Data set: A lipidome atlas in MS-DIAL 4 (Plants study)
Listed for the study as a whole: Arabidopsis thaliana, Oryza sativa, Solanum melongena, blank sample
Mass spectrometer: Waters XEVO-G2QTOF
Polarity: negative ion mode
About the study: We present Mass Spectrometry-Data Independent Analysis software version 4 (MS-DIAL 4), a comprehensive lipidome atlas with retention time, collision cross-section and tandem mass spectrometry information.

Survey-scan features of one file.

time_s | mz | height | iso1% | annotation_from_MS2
253 | 714.511 | 8.8e4 | 43 | PE 34:2, C39H74NO8P [M-H]-
253 | 828.579 | 2.7e4 | 51 |
253 | 1498.091 | 1.6e3 | 114 |
253 | 1469.066 | 1.4e3 | - |
253 | 911.526 | 1.1e3 | - |
255 | 823.561 | 4.0e4 | 50 |
255 | 987.630 | 1.5e4 | 54 |
255 | 840.555 | 3.8e3 | 42 |
255 | 813.534 | 3.0e3 | - |
255 | 748.525 | 2.5e3 | - |
255 | 1495.077 | 2.4e3 | - |
255 | 938.544 | 2.3e3 | - |
255 | 837.574 | 9.9e2 | - |
257 | 687.500 | 1.9e3 | 56 |
259 | 740.527 | 1.2e4 | - | PE 36:3, C41H76NO8P [M-H]-
259 | 816.578 | 4.3e3 | 46 |
260 | 963.628 | 1.1e4 | 60 |
260 | 842.595 | 2.5e3 | 36 |
260 | 811.559 | 1.4e3 | - |
261 | 749.537 | 2.2e4 | 17 | PG 34:0, C40H79O10P [M-H]-
261 | 849.570 | 2.9e3 | - |
261 | 158.976 | 1.3e3 | 15 |
263 | 713.515 | 4.3e3 | - |
263 | 766.544 | 2.4e3 | 51 |
263 | 742.534 | 1.6e3 | - |
263 | 1001.644 | 1.4e3 | 60 |
264 | 804.579 | 4.9e4 | 48 |
264 | 838.582 | 2.6e3 | - |
264 | 729.528 | 1.2e3 | - |
264 | 1565.155 | 1.2e3 | - |
265 | 813.567 | 1.3e3 | - |
265 | 818.568 | 1.1e3 | - |
266 | 799.562 | 4.2e4 | 49 |
266 | 816.559 | 3.5e3 | 43 |
266 | 789.533 | 3.4e3 | - |
266 | 1559.142 | 1.7e3 | - |
267 | 913.540 | 4.4e3 | - |
268 | 1065.497 | 9.6e3 | - |
268 | 989.647 | 7.7e3 | - |
268 | 1067.499 | 5.8e3 | - |
